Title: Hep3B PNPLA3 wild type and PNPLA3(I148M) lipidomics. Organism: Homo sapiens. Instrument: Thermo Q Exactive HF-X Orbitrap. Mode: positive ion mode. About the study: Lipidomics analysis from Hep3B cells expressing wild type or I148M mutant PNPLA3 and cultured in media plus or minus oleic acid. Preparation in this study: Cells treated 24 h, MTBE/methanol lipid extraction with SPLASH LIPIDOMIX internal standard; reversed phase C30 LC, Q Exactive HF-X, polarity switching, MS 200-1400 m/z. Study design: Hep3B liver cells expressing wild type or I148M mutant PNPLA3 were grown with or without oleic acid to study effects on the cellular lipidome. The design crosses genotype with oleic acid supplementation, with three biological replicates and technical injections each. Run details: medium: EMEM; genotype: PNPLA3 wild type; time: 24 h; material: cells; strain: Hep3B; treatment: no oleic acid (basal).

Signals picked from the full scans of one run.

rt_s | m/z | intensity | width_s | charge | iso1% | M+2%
1190 | 1267.1600 | 2.5e6 | 4 | 1 | 77 | 49
1190 | 1024.8324 | 2.3e6 | 4 | 1 | 60 | -
1190 | 891.6836 | 1.7e6 | 4 | 1 | 50 | -
1190 | 1461.0516 | 1.0e6 | 11 | 1 | 78 | -
1190 | 644.4939 | 9.6e5 | 9 | - | - | -
1190 | 1005.8561 | 7.6e5 | 4 | - | - | -
1191 | 702.6504 | 2.1e6 | 287 | - | - | -
1191 | 1446.0230 | 1.3e6 | 11 | - | - | -
1191 | 874.7285 | 1.3e6 | 11 | - | - | -
1191 | 828.7039 | 8.8e5 | 6 | - | - | -
1191 | 239.1487 | 6.9e5 | 8 | - | - | -
1192 | 723.6009 | 4.3e6 | 26 | - | - | -
1192 | 788.6805 | 1.5e6 | 4 | - | - | -
1192 | 869.6871 | 1.4e6 | 9 | - | - | -
1192 | 1613.4486 | 1.2e6 | 5 | - | - | -
1192 | 565.5661 | 9.9e5 | 26 | - | - | -
1192 | 1617.4000 | 8.8e5 | 4 | - | - | -
1192 | 290.2684 | 6.6e5 | 10 | - | - | -
1194 | 928.7942 | 2.3e6 | 13 | 1 | 88 | -
1194 | 919.7090 | 1.2e6 | 11 | - | - | -
1194 | 954.8109 | 1.2e6 | 4 | - | - | -
1194 | 889.7247 | 8.7e5 | 4 | 1 | 88 | -
1195 | 893.6980 | 3.0e6 | 13 | 1 | 67 | -
1195 | 1728.5065 | 1.6e6 | 18 | 1 | 61 | -
1195 | 1397.0207 | 1.2e6 | 17 | 1 | 75 | -
1195 | 384.3255 | 1.1e6 | 26 | - | - | -
1195 | 686.6574 | 6.4e5 | 8 | - | - | -
1196 | 972.8002 | 5.3e6 | 4 | 1 | 62 | -
1196 | 953.7559 | 2.7e6 | 4 | 1 | 59 | -
1196 | 882.7012 | 1.5e6 | 4 | - | - | -
1196 | 664.4566 | 1.2e6 | 26 | - | - | -
1196 | 1406.0084 | 1.1e6 | 16 | 1 | 116 | -
1196 | 227.0701 | 6.5e5 | 8 | - | - | -
1196 | 313.1430 | 6.0e5 | 5 | - | - | -
1197 | 855.6832 | 3.7e6 | 11 | 1 | 69 | 31
1197 | 1449.0502 | 3.4e6 | 17 | 1 | 83 | 50
1197 | 1766.5244 | 1.8e6 | 7 | 1 | 73 | -
1197 | 1695.4484 | 1.8e6 | 6 | - | - | -
1197 | 1669.4331 | 1.7e6 | 8 | - | - | -
1197 | 855.7427 | 1.6e6 | 10 | 1 | 57 | -
1197 | 1704.5037 | 1.3e6 | 8 | - | - | -
1197 | 969.7301 | 1.1e6 | 4 | - | - | -
1197 | 369.3510 | 1.0e6 | 8 | - | - | -
1197 | 468.3893 | 6.6e5 | 20 | - | - | -
1198 | 589.5182 | 7.5e6 | 4 | 1 | 33 | -
1198 | 984.8764 | 6.7e6 | 169 | - | - | -
1198 | 1678.4940 | 4.4e6 | 5 | 1 | 70 | -
1198 | 943.7153 | 3.4e6 | 6 | 1 | 69 | -
1198 | 599.5025 | 3.2e6 | 7 | 1 | 39 | -
1198 | 978.8112 | 2.4e6 | 5 | 1 | 80 | -
1198 | 841.8481 | 1.9e6 | 7 | 1 | 84 | -
1198 | 1611.4439 | 1.7e6 | 12 | 1 | 106 | -
1198 | 556.4414 | 1.5e6 | 15 | - | - | -
1198 | 829.7276 | 1.4e6 | 11 | - | - | -
1198 | 628.4988 | 1.1e6 | 16 | - | - | -
1198 | 986.8857 | 9.9e5 | 23 | - | - | -
1198 | 313.2732 | 9.8e5 | 18 | - | - | -
1198 | 726.6915 | 9.7e5 | 21 | - | - | -
1198 | 208.6898 | 9.4e5 | 5 | - | - | -
1198 | 1683.4439 | 7.5e5 | 11 | - | - | -
1198 | 760.6723 | 7.3e5 | 18 | - | - | -
1198 | 546.2843 | 7.1e5 | 16 | - | - | -
1198 | 1651.4742 | 7.6e6 | 5 | 1 | 128 | 69
1198 | 927.7407 | 6.9e6 | 6 | 1 | 68 | -
1198 | 890.7779 | 5.0e6 | 8 | 1 | 56 | 30
1198 | 1663.4747 | 4.6e6 | 7 | 1 | 107 | 76
1198 | 815.7807 | 3.6e6 | 4 | - | - | -
1198 | 1739.5076 | 2.6e6 | 6 | 1 | 141 | -
1198 | 1631.4172 | 2.4e6 | 5 | 1 | 61 | -
1198 | 827.7508 | 2.3e6 | 7 | - | - | -
1198 | 802.0593 | 2.0e6 | 6 | - | - | -
1198 | 828.7420 | 1.5e6 | 6 | - | - | -
1198 | 1657.4328 | 1.3e6 | 6 | - | - | -
1198 | 512.4155 | 1.1e6 | 23 | - | - | -
1198 | 202.1808 | 1.1e6 | 6 | - | - | -
1198 | 208.6848 | 1.0e6 | 6 | - | - | -
1199 | 1599.4437 | 6.4e6 | 5 | 1 | 123 | 65
1199 | 864.7629 | 4.7e6 | 6 | 1 | 80 | 22
1199 | 829.6681 | 4.4e6 | 7 | 1 | 42 | 18
1199 | 1713.4913 | 3.8e6 | 4 | 1 | 120 | 102
1199 | 699.6031 | 3.7e6 | 100 | 1 | 56 | -
1199 | 1637.4590 | 3.0e6 | 7 | 1 | 111 | 76
1199 | 1752.5087 | 1.4e6 | 5 | 1 | 93 | -
1199 | 1605.4042 | 1.4e6 | 5 | - | - | -
1199 | 701.6546 | 1.3e6 | 10 | - | - | -
1199 | 649.5188 | 9.6e5 | 5 | - | - | -
1199 | 202.1857 | 9.3e5 | 6 | - | - | -
1200 | 509.4559 | 6.4e6 | 6 | 1 | 37 | -
1200 | 1573.4297 | 2.8e6 | 4 | 1 | 110 | 61
1200 | 623.5028 | 2.5e6 | 5 | - | - | -
1200 | 1687.4744 | 1.9e6 | 4 | 1 | 139 | -
1200 | 815.5009 | 1.9e6 | 6 | - | - | -
1200 | 1778.5242 | 1.3e6 | 5 | - | - | -
1200 | 282.2788 | 1.1e6 | 14 | - | - | -
1200 | 537.5350 | 1.0e6 | 22 | - | - | -
1200 | 803.0514 | 8.9e5 | 4 | - | - | -
1201 | 537.4877 | 6.2e6 | 6 | 1 | 43 | -
1201 | 787.6779 | 5.8e6 | 5 | 1 | 46 | -
1201 | 917.6993 | 3.7e6 | 5 | 1 | 62 | -
1201 | 217.1043 | 1.3e6 | 12 | - | - | -
1201 | 681.5958 | 1.0e6 | 15 | - | - | -
1201 | 1668.4296 | 9.2e5 | 8 | - | - | -
1201 | 1000.8905 | 6.7e5 | 5 | - | - | -
1202 | 683.6564 | 1.9e6 | 129 | - | - | -
1202 | 803.6523 | 1.6e6 | 4 | - | - | -
1202 | 962.8176 | 1.2e6 | 6 | 1 | 96 | 74
1202 | 1476.0704 | 1.1e6 | 16 | - | - | -
1202 | 1471.0371 | 1.1e6 | 7 | - | - | -
1202 | 540.4466 | 1.0e6 | 18 | - | - | -
1202 | 839.7507 | 7.8e5 | 6 | - | - | -
1202 | 527.4339 | 7.7e5 | 8 | - | - | -
1202 | 290.2687 | 7.1e5 | 9 | - | - | -
1202 | 716.5502 | 6.3e5 | 7 | - | - | -
1203 | 936.8002 | 5.5e6 | 7 | 1 | 74 | 43
1203 | 1000.8320 | 4.7e6 | 7 | 1 | 92 | 35
1203 | 916.7936 | 2.7e6 | 13 | 1 | 55 | -
1203 | 942.8118 | 7.6e5 | 5 | - | - | -
1204 | 825.6941 | 4.1e6 | 4 | - | - | -
1204 | 687.6302 | 2.2e6 | 118 | - | - | -
1204 | 891.7404 | 2.1e6 | 8 | 1 | 77 | -
1204 | 587.5028 | 1.4e6 | 8 | 1 | 54 | -
1204 | 902.8138 | 1.2e6 | 4 | - | - | -
1204 | 732.5497 | 1.2e6 | 25 | - | - | -
1204 | 725.6074 | 8.0e5 | 14 | - | - | -
1204 | 271.1514 | 6.4e5 | 5 | - | - | -
1204 | 227.0699 | 6.3e5 | 7 | - | - | -
1204 | 391.2838 | 6.1e5 | 5 | - | - | -
1205 | 881.6992 | 2.6e6 | 7 | 1 | 63 | -
1205 | 730.6601 | 1.1e6 | 22 | - | - | -
1205 | 838.7711 | 7.5e5 | 4 | - | - | -
1205 | 955.7706 | 4.5e6 | 5 | 1 | 78 | 34
1205 | 971.7455 | 1.7e6 | 4 | - | - | -
1205 | 1006.8484 | 1.1e6 | 6 | - | - | -
1205 | 1768.5411 | 1.1e6 | 4 | 1 | 78 | -
1205 | 419.3149 | 1.0e6 | 9 | - | - | -
1205 | 680.4797 | 1.0e6 | 23 | - | - | -
1205 | 1005.8563 | 7.9e5 | 7 | - | - | -
1205 | 234.0968 | 7.6e5 | 7 | - | - | -
1206 | 907.7730 | 1.1e6 | 5 | - | - | -
1206 | 966.8447 | 1.0e6 | 5 | - | - | -
1207 | 945.7301 | 4.5e6 | 6 | 1 | 71 | 36
1207 | 746.6582 | 3.7e6 | 28 | 1 | 23 | -
1207 | 980.8251 | 3.0e6 | 6 | 1 | 58 | -
1207 | 724.6043 | 2.2e6 | 27 | - | - | -
1207 | 760.5832 | 1.7e6 | 24 | - | - | -
1207 | 369.3513 | 1.6e6 | 4 | - | - | -
1207 | 725.6874 | 1.5e6 | 26 | - | - | -
1207 | 338.3411 | 7.7e5 | 8 | - | - | -
1208 | 919.7144 | 6.5e6 | 4 | 1 | 63 | 27
1208 | 940.8286 | 1.7e6 | 4 | - | - | -
1208 | 1832.5738 | 1.6e6 | 4 | 1 | 67 | -
1208 | 939.8092 | 1.1e6 | 17 | - | - | -
1209 | 954.8102 | 6.2e6 | 4 | 1 | 38 | -
1209 | 625.5187 | 3.3e6 | 5 | - | - | -
1209 | 1779.5363 | 2.5e6 | 4 | 1 | 118 | -
1209 | 1805.5536 | 2.3e6 | 4 | 1 | 158 | -
1209 | 908.7768 | 1.2e6 | 6 | - | - | -
1209 | 759.6721 | 1.2e6 | 24 | - | - | -
1210 | 895.7148 | 4.4e6 | 3 | - | - | -
1210 | 599.5034 | 3.6e6 | 3 | - | - | -
1211 | 1755.5351 | 7.6e6 | 3 | 1 | 110 | 76
1211 | 1703.5052 | 4.6e6 | 6 | 1 | 118 | -
1211 | 665.5978 | 4.4e6 | 163 | - | - | -
1211 | 930.8102 | 4.3e6 | 4 | 1 | 57 | -
1211 | 905.7979 | 3.0e6 | 4 | - | - | -
1211 | 985.8793 | 2.9e6 | 129 | - | - | -
1211 | 870.7016 | 2.7e6 | 5 | - | - | -
1211 | 1692.5103 | 2.0e6 | 4 | - | - | -
1212 | 1665.4902 | 1.8e6 | 3 | 1 | 143 | -
1212 | 1642.5707 | 5.5e6 | 4 | - | - | -
1212 | 1684.4612 | 4.0e6 | 4 | - | - | -
1212 | 569.5403 | 3.3e6 | 4 | - | - | -
1212 | 1678.4990 | 1.8e6 | 5 | - | - | -
1213 | 831.7398 | 2.9e6 | 7 | - | - | -
1213 | 212.4447 | 2.0e6 | 9 | - | - | -
1214 | 856.0463 | 5.9e6 | 7 | - | - | -
1214 | 829.7025 | 5.8e6 | 6 | 1 | 61 | -
1214 | 214.3421 | 5.7e6 | 9 | - | - | -
1214 | 841.5857 | 5.7e6 | 5 | - | - | -
1214 | 1659.4469 | 5.5e6 | 9 | - | - | -
1214 | 842.5764 | 3.6e6 | 8 | - | - | -
1214 | 212.1882 | 3.5e6 | 8 | - | - | -
1214 | 212.1940 | 2.8e6 | 9 | - | - | -
1214 | 212.4394 | 2.6e6 | 9 | - | - | -
1215 | 815.8972 | 5.8e6 | 8 | - | - | -
1215 | 805.7276 | 3.1e6 | 4 | - | - | -
1215 | 1658.4363 | 3.0e6 | 11 | - | - | -
1215 | 205.9356 | 2.5e6 | 6 | - | - | -
1216 | 302.7924 | 2.7e6 | 12 | - | - | -
1216 | 205.9406 | 2.1e6 | 5 | - | - | -
1216 | 549.5123 | 1.9e6 | 7 | - | - | -
1217 | 822.6807 | 7.0e6 | 7 | - | - | -
1217 | 214.3456 | 5.9e6 | 10 | - | - | -
1217 | 822.6369 | 4.6e6 | 5 | - | - | -
1217 | 816.8885 | 3.2e6 | 7 | - | - | -
1217 | 205.6846 | 3.0e6 | 8 | - | - | -
1217 | 205.6900 | 2.8e6 | 8 | - | - | -
1217 | 879.7852 | 2.6e6 | 12 | - | - | -
1218 | 1632.4313 | 4.2e6 | 7 | 1 | 155 | -
1218 | 1606.4130 | 3.8e6 | 4 | 1 | 104 | -
